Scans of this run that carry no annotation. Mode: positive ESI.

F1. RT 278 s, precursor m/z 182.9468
155.085 | 100; 155.990 | 61; 162.140 | 35; 166.954 | 32; 175.101 | 31

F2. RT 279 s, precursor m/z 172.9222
153.069 | 4; 154.102 | 5; 154.124 | 4; 156.924 | 4; 156.970 | 7; 158.002 | 100; 158.959 | 9; 159.008 | 10; 159.095 | 7; 159.109 | 8

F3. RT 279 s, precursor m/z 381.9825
281.099 | 3; 300.877 | 3; 301.071 | 100; 302.074 | 14; 343.039 | 7; 344.017 | 4

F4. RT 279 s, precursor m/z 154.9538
153.993 | 48; 154.057 | 17; 154.987 | 100; 154.996 | 58; 155.088 | 32; 155.104 | 16; 155.121 | 16; 155.131 | 26; 155.145 | 18; 155.158 | 51

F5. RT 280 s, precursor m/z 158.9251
158.003 | 45; 158.096 | 100; 158.157 | 7; 158.955 | 1; 158.990 | 1; 159.006 | 2; 159.080 | 3; 159.096 | 12; 159.116 | 11; 159.148 | 1

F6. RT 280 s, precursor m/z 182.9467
151.072 | 73; 155.083 | 100; 164.066 | 93; 168.977 | 63

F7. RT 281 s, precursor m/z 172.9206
155.080 | 3; 157.110 | 5; 158.002 | 100; 158.959 | 10

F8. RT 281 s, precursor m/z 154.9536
152.952 | 100

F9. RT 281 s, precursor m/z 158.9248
156.992 | 95; 157.081 | 100

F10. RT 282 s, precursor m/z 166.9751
149.989 | 5; 150.134 | 8; 150.950 | 5; 151.040 | 8; 151.981 | 4; 155.974 | 100; 165.066 | 4

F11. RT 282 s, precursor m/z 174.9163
151.053 | 3; 154.059 | 6; 158.002 | 100; 158.962 | 14; 159.009 | 5; 159.108 | 12; 160.128 | 12

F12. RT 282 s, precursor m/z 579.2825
184.079 | 76; 354.001 | 68; 359.438 | 86; 360.848 | 84; 386.385 | 73; 433.804 | 81; 443.313 | 100; 506.270 | 70; 535.376 | 100; 579.283 | 93

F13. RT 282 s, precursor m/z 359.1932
195.043 | 12; 232.047 | 9; 234.772 | 9; 241.180 | 100; 278.079 | 9; 280.190 | 9; 300.883 | 10; 318.098 | 10; 341.217 | 17; 356.342 | 10

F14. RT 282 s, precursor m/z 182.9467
151.902 | 17; 153.094 | 15; 155.084 | 21; 162.893 | 100; 165.053 | 18; 167.070 | 12; 176.965 | 14

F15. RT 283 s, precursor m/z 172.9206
153.056 | 4; 155.984 | 3; 157.995 | 21; 158.003 | 100; 158.996 | 6; 161.104 | 4

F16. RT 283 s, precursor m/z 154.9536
153.073 | 100

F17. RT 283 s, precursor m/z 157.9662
157.093 | 1; 157.103 | 3; 157.180 | 1; 158.003 | 67; 158.058 | 3; 158.068 | 1; 158.096 | 100; 158.119 | 1; 158.152 | 3; 158.161 | 2

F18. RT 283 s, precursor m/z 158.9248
157.002 | 100

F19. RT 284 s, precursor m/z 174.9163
157.017 | 5; 158.002 | 100; 158.962 | 5; 159.107 | 6; 159.118 | 8

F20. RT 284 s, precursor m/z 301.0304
201.863 | 32; 212.053 | 40; 213.047 | 32; 215.005 | 41; 217.859 | 100; 219.903 | 31; 258.883 | 38; 258.893 | 46; 261.109 | 56; 287.130 | 32

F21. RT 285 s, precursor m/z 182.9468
153.960 | 54; 154.968 | 100; 155.868 | 62

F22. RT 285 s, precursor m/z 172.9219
149.992 | 4; 153.047 | 5; 154.001 | 5; 154.070 | 5; 154.989 | 11; 156.818 | 5; 158.002 | 100; 158.094 | 4; 159.113 | 5; 160.102 | 6

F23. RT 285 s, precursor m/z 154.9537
153.961 | 10; 153.999 | 9; 154.017 | 3; 154.065 | 7; 154.124 | 10; 154.157 | 7; 154.989 | 100; 155.109 | 15; 155.123 | 16; 155.138 | 3

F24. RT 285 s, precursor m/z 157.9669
156.958 | 1; 157.011 | 1; 157.082 | 3; 157.102 | 3; 158.003 | 48; 158.065 | 1; 158.074 | 3; 158.096 | 100; 158.152 | 6; 158.181 | 1

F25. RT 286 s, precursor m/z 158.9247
157.085 | 100

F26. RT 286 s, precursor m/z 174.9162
156.023 | 3; 157.062 | 3; 157.859 | 3; 158.000 | 100; 158.008 | 64; 158.102 | 8; 158.959 | 8; 158.997 | 10; 159.009 | 19; 164.009 | 5

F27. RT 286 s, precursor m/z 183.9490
153.087 | 47; 167.075 | 100; 167.140 | 49; 170.059 | 52

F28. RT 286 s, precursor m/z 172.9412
152.054 | 3; 154.982 | 4; 155.077 | 5; 158.003 | 100; 158.961 | 7; 159.004 | 10; 159.022 | 4; 159.110 | 3

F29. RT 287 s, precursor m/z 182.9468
151.034 | 25; 151.079 | 27; 155.084 | 38; 162.041 | 23; 162.111 | 25; 165.051 | 30; 165.136 | 27; 165.990 | 30; 167.147 | 100; 181.103 | 30

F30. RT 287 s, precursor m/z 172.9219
156.048 | 4; 156.080 | 4; 158.003 | 100; 158.955 | 5; 158.964 | 4; 159.000 | 4; 159.104 | 7; 159.120 | 5; 161.074 | 6; 168.059 | 4

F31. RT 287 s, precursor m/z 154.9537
153.068 | 100

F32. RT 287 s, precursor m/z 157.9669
156.032 | 100

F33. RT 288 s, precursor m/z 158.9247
158.003 | 47; 158.096 | 100; 158.148 | 4; 158.961 | 3; 159.020 | 2; 159.076 | 3; 159.095 | 6; 159.101 | 8; 159.114 | 2; 159.124 | 9

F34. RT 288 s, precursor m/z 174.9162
154.965 | 5; 158.001 | 100; 158.961 | 11; 159.004 | 6; 159.118 | 7

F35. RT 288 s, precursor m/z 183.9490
153.016 | 27; 155.085 | 48; 167.017 | 100; 167.138 | 29; 168.112 | 27; 171.104 | 44

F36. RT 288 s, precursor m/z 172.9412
152.064 | 4; 152.092 | 8; 154.109 | 4; 154.116 | 4; 158.005 | 100; 158.091 | 4; 158.965 | 14; 159.081 | 11

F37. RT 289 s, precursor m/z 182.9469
167.990 | 100

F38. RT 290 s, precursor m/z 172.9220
154.095 | 3; 154.995 | 3; 155.065 | 9; 156.973 | 6; 157.979 | 4; 158.002 | 100; 158.966 | 4; 159.008 | 4; 170.803 | 7

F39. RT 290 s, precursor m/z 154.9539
153.999 | 22; 154.021 | 4; 154.086 | 17; 154.163 | 12; 154.953 | 6; 154.985 | 35; 154.992 | 100; 155.073 | 16; 155.087 | 17; 155.156 | 5

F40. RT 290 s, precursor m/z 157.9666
156.086 | 100

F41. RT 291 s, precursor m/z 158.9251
157.076 | 100; 157.088 | 76

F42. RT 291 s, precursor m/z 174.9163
156.838 | 4; 157.104 | 11; 158.003 | 100; 159.005 | 5; 159.104 | 5; 161.101 | 5; 165.012 | 7; 173.019 | 5

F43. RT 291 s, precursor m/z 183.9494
167.046 | 85; 171.109 | 100; 180.030 | 85

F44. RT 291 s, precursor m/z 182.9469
150.995 | 76; 155.087 | 100; 156.971 | 61; 165.107 | 63

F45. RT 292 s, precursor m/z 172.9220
153.062 | 6; 153.994 | 4; 155.977 | 9; 158.002 | 100; 158.089 | 3; 158.951 | 6; 158.959 | 7; 170.850 | 4

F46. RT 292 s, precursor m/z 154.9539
153.963 | 6; 153.996 | 9; 154.004 | 5; 154.044 | 4; 154.126 | 6; 154.991 | 100; 155.055 | 7; 155.068 | 6; 155.086 | 10; 155.129 | 7

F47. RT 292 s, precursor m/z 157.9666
151.120 | 64; 155.107 | 100

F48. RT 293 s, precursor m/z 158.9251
157.087 | 100

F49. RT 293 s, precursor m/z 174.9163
154.068 | 3; 154.984 | 4; 158.002 | 100; 158.012 | 19; 158.961 | 10; 159.008 | 5; 160.103 | 7

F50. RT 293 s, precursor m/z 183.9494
153.953 | 82; 155.083 | 100; 155.120 | 82; 167.017 | 82; 174.129 | 75

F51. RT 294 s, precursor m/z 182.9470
154.099 | 48; 155.046 | 47; 159.978 | 100; 162.043 | 41; 165.003 | 34; 165.052 | 51; 173.071 | 36

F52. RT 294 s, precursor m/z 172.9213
155.068 | 4; 156.090 | 4; 158.004 | 100; 158.965 | 10; 159.100 | 7; 159.117 | 4; 159.170 | 4; 160.122 | 4

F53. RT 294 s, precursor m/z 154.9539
153.965 | 13; 154.004 | 58; 154.050 | 7; 154.077 | 7; 154.159 | 13; 154.980 | 24; 154.992 | 100; 155.075 | 13; 155.127 | 11; 155.142 | 7

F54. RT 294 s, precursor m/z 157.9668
152.932 | 54; 155.112 | 100

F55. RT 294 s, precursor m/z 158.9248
156.079 | 100

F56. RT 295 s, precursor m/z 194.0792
151.983 | 34; 152.975 | 11; 153.950 | 11; 153.958 | 24; 154.966 | 80; 154.991 | 98; 155.965 | 39; 155.975 | 100; 156.972 | 16; 179.998 | 13

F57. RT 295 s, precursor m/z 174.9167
152.839 | 4; 154.056 | 4; 156.028 | 5; 158.002 | 100; 158.961 | 10; 159.001 | 3; 159.011 | 4; 170.798 | 3

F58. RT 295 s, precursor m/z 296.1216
212.132 | 13; 215.018 | 22; 224.143 | 39; 237.089 | 100; 237.099 | 42; 238.082 | 13; 238.093 | 15; 255.840 | 16; 257.137 | 13; 258.894 | 35

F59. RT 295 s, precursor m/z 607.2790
207.042 | 53; 282.280 | 60; 329.114 | 62; 356.065 | 66; 386.192 | 91; 411.937 | 57; 423.043 | 84; 443.903 | 100; 482.187 | 59; 597.526 | 57

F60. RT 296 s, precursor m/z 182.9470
153.958 | 50; 162.106 | 54; 165.056 | 66; 165.985 | 86; 167.018 | 100; 177.089 | 54

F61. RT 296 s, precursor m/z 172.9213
153.047 | 21; 155.097 | 8; 157.113 | 7; 158.003 | 100; 158.959 | 7; 158.968 | 7; 159.069 | 6; 159.102 | 12

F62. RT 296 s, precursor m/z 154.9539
154.000 | 9; 154.044 | 7; 154.075 | 14; 154.088 | 6; 154.122 | 11; 154.984 | 55; 154.993 | 100; 155.076 | 11; 155.105 | 59; 155.126 | 18

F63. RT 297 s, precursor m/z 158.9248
149.989 | 100

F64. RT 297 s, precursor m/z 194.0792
151.977 | 31; 151.987 | 13; 152.963 | 10; 153.942 | 11; 153.957 | 18; 154.968 | 46; 154.989 | 95; 155.973 | 100; 156.968 | 13; 156.976 | 13

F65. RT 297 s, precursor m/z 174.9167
153.064 | 4; 156.116 | 5; 157.117 | 7; 158.001 | 100; 158.094 | 4; 159.007 | 4; 159.120 | 6; 161.009 | 12

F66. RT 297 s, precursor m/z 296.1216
173.874 | 30; 209.111 | 26; 214.913 | 100; 217.862 | 78; 222.035 | 27; 237.092 | 82; 237.101 | 37; 253.132 | 26; 258.892 | 30; 281.043 | 30

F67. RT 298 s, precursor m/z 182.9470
153.014 | 100; 153.961 | 74

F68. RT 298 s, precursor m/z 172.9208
153.049 | 8; 154.990 | 6; 155.977 | 4; 158.003 | 100; 158.099 | 8; 159.004 | 4; 159.105 | 10

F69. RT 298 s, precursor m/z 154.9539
153.996 | 4; 154.003 | 7; 154.066 | 9; 154.076 | 6; 154.117 | 4; 154.989 | 100; 155.066 | 8; 155.090 | 10; 155.132 | 4; 155.155 | 6

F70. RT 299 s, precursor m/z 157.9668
156.961 | 1; 157.006 | 1; 157.067 | 2; 157.089 | 2; 157.103 | 3; 157.171 | 1; 158.000 | 44; 158.009 | 17; 158.096 | 100; 158.155 | 6

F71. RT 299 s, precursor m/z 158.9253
155.971 | 100

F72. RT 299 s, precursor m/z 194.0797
151.952 | 7; 151.979 | 27; 152.959 | 10; 153.953 | 7; 153.963 | 6; 154.966 | 51; 154.990 | 62; 155.972 | 100; 155.993 | 8; 156.972 | 11

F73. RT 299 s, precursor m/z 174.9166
157.102 | 6; 158.004 | 100; 158.098 | 8; 158.950 | 4; 159.007 | 27; 159.098 | 5; 159.118 | 5; 160.059 | 4; 167.885 | 5

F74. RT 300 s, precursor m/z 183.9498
151.073 | 36; 153.961 | 23; 155.109 | 25; 165.055 | 22; 166.112 | 100; 182.132 | 24

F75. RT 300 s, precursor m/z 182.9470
153.962 | 36; 155.084 | 34; 164.109 | 36; 166.112 | 100; 166.118 | 34; 166.129 | 36; 180.130 | 35

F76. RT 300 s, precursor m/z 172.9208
152.063 | 11; 158.002 | 100; 158.964 | 8; 159.010 | 6; 161.089 | 5

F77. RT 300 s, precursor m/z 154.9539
153.069 | 100

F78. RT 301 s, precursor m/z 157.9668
157.083 | 3; 157.090 | 2; 157.100 | 6; 157.117 | 3; 157.136 | 2; 158.001 | 67; 158.031 | 1; 158.094 | 100; 158.102 | 43; 158.155 | 12

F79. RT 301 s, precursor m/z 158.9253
155.143 | 100

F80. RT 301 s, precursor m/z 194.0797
151.950 | 10; 151.978 | 30; 152.959 | 16; 152.982 | 6; 153.010 | 5; 153.956 | 12; 154.965 | 44; 154.989 | 70; 155.973 | 100; 156.969 | 15

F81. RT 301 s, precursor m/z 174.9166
154.106 | 5; 158.003 | 100; 159.118 | 12; 160.128 | 4; 162.105 | 3; 164.040 | 4

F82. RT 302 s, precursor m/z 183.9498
151.035 | 81; 162.066 | 81; 166.062 | 90; 173.085 | 100; 174.100 | 77; 181.092 | 94

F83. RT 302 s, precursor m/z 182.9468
152.978 | 44; 155.081 | 100; 159.988 | 55; 164.889 | 33; 165.057 | 37; 170.022 | 36; 177.111 | 33

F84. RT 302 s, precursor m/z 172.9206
154.002 | 4; 154.054 | 5; 155.976 | 5; 158.000 | 100

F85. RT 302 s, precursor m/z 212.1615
169.978 | 19; 170.976 | 4; 170.985 | 4; 171.961 | 4; 172.957 | 100; 172.977 | 47; 173.959 | 6; 174.954 | 27

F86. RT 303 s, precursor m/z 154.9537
153.960 | 7; 153.995 | 22; 154.046 | 7; 154.104 | 10; 154.121 | 11; 154.991 | 100; 155.069 | 6; 155.083 | 7; 155.089 | 16; 155.159 | 9

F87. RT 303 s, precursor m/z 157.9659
156.077 | 100

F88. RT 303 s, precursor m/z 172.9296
154.969 | 4; 155.072 | 3; 156.069 | 3; 156.985 | 4; 158.004 | 100; 159.000 | 6; 159.098 | 5; 159.115 | 7; 160.084 | 3

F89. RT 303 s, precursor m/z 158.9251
153.810 | 100

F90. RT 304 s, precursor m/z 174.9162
150.063 | 4; 158.000 | 100; 158.008 | 79; 158.060 | 5; 158.103 | 6; 158.966 | 5; 159.093 | 4; 159.120 | 9; 160.114 | 8; 168.046 | 5

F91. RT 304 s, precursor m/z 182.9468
151.073 | 89; 151.962 | 63; 153.012 | 100; 165.054 | 52; 165.060 | 51; 165.985 | 57; 167.007 | 69; 176.899 | 89

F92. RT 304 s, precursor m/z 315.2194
212.192 | 31; 212.203 | 100; 213.198 | 14; 213.214 | 9; 232.882 | 6; 236.830 | 21; 258.016 | 6; 258.858 | 6; 258.884 | 5; 277.864 | 10

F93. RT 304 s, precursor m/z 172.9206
154.992 | 3; 156.018 | 3; 157.993 | 23; 158.004 | 100; 158.065 | 8; 171.032 | 4

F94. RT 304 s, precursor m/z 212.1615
169.976 | 20; 170.964 | 4; 170.980 | 9; 170.987 | 3; 171.961 | 3; 172.956 | 100; 172.977 | 58; 173.959 | 6; 173.979 | 3; 174.952 | 31

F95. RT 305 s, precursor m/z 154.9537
154.006 | 5; 154.073 | 5; 154.089 | 6; 154.161 | 6; 154.964 | 14; 154.988 | 100; 154.995 | 30; 155.064 | 9; 155.135 | 8; 155.155 | 9

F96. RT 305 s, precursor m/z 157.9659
156.082 | 100

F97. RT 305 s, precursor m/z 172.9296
152.077 | 6; 154.987 | 7; 157.108 | 5; 158.002 | 100; 158.089 | 6; 161.084 | 7

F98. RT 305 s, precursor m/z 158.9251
158.003 | 52; 158.030 | 1; 158.096 | 100; 158.156 | 2; 158.961 | 5; 158.985 | 1; 159.081 | 5; 159.101 | 14; 159.116 | 7; 159.159 | 3

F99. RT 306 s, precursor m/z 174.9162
154.110 | 11; 155.066 | 10; 156.049 | 21; 157.997 | 100; 158.006 | 67; 158.966 | 24; 159.120 | 13; 164.086 | 15

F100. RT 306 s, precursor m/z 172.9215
153.986 | 5; 153.998 | 3; 154.994 | 6; 155.071 | 5; 158.001 | 100; 159.082 | 5

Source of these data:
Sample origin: Zostera marina
Material: leaf
Extract: surface-free whole leaf, methanol ASE
Method: UPLC-QTOF DDA MS/MS, 1 uL injection
Title: Zostera 171106 CDWpeak 150-1200mz
